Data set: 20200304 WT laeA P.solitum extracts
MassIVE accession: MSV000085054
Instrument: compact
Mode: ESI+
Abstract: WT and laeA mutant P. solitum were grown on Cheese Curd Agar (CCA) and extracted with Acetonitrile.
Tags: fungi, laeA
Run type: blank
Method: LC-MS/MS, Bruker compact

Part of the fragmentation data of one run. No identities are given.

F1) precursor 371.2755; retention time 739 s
strong (>30%): 324.324 325.332 371.273
medium (5-30%): 109.100 110.115 127.094 127.977 129.053 141.996 149.021 155.982 159.978 168.012 170.026 172.002 174.020 196.061 201.858 223.062 236.043 247.854 267.997 283.272 310.061 311.301 326.339 339.157 369.388
weak (<5%): 95.092 105.033 127.167 128.973 149.957 251.167 287.056 354.293

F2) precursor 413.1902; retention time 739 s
strong (>30%): 153.050 301.072
medium (5-30%): 98.994 109.100 116.071 116.080 119.081 142.004 149.024 151.024 155.067 158.009 170.011 189.169 205.062 230.144 236.991 238.226 247.954 266.182 272.710 282.196 284.932 287.091 299.168 302.064 302.097 311.296 320.159 339.193 352.322 354.340 355.353 370.920 387.265 413.189

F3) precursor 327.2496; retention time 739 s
strong (>30%): 327.248
medium (5-30%): 109.101 246.860 263.874 264.872 267.276 282.880 285.275 303.291
weak (<5%): 111.115 115.076 121.108 123.118 135.041 174.125 194.979 202.870 212.987 236.880 244.909 245.866 247.862 261.816 263.823 264.829 284.291 286.283 289.060 289.991 298.132 301.167 304.189 304.300 305.182 317.313 325.234

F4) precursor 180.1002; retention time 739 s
strong (>30%): 97.968 113.963
medium (5-30%): 95.972 96.900 96.930 96.969 97.034 98.895 99.934 100.891 100.932 103.051 103.974 104.010 107.041 107.087 108.015 109.053 109.904 112.945 112.968 115.953 117.942 118.956 126.936 126.954 127.950 127.982 128.940 132.974 135.032 137.996 139.981 141.996 144.961
weak (<5%): 111.971

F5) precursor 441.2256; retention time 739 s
strong (>30%): 167.103 189.021 315.119 316.119 439.223 441.226
medium (5-30%): 95.089 105.016 143.857 143.975 163.075 165.956 170.995 181.016 188.881 222.077 239.067 254.139 260.100 271.195 281.968 291.204 298.088 311.942 312.189 315.191 317.127 319.870 342.897 352.288 354.806 394.940 410.968 425.221 431.363 439.345

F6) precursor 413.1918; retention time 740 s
strong (>30%): 116.072 153.051 301.069 354.335
medium (5-30%): 115.959 117.076 119.086 132.104 137.079 145.103 147.115 155.000 155.065 170.999 172.000 172.021 173.013 187.048 189.016 194.975 195.020 199.021 203.984 236.879 283.987 301.134 302.073 308.978 316.789 329.158 342.180 347.161 371.182 372.153 411.367 413.191

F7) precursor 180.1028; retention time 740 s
strong (>30%): 97.969
medium (5-30%): 95.974 96.896 96.938 96.978 98.896 98.982 99.939 100.905 100.930 103.048 105.077 111.064 111.971 113.968 114.966 117.949 117.972 117.987 118.942 118.963 125.920 125.999 126.941 127.944 127.980 128.940 130.959 131.928 131.979 135.024 135.052 139.978 152.045 152.064 178.062

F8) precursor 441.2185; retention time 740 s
strong (>30%): 315.121 439.226 441.219
medium (5-30%): 121.065 123.044 149.021 149.143 159.976 167.112 170.022 170.999 173.953 181.011 181.970 186.028 197.045 198.123 206.057 213.163 215.980 226.146 228.235 233.183 257.031 297.847 304.865 307.346 312.068 314.794 316.130 331.120 353.872 384.228 427.075 431.014 439.270

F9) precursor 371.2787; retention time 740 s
strong (>30%): 324.324 325.334 371.280
medium (5-30%): 95.086 97.967 107.087 111.042 121.097 127.976 156.012 157.008 160.008 160.975 172.013 173.008 179.181 184.047 185.043 186.025 188.016 193.204 196.051 198.054 206.877 218.864 223.064 229.187 237.915 256.264 267.005 268.262 278.125 283.266 324.405 326.338
weak (<5%): 249.932

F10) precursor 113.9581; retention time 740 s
strong (>30%): 98.005 98.959 100.939 100.958 103.942
medium (5-30%): 99.002 109.010 110.940

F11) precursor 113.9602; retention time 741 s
strong (>30%): 94.958 95.950 100.943 100.957 102.947 103.942 107.940 108.959 109.950
medium (5-30%): 97.954 99.948 104.947

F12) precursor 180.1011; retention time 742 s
strong (>30%): 97.969
medium (5-30%): 95.053 95.973 96.895 96.969 98.979 99.940 100.932 103.056 112.959 113.963 115.977 116.968 117.945 118.941 127.985 128.936 150.986
weak (<5%): 95.014 96.931 98.896 98.939 100.894 109.077 117.965 118.965 125.961 126.966 131.091 133.945 135.969 141.991 145.085 145.989 150.960 170.093
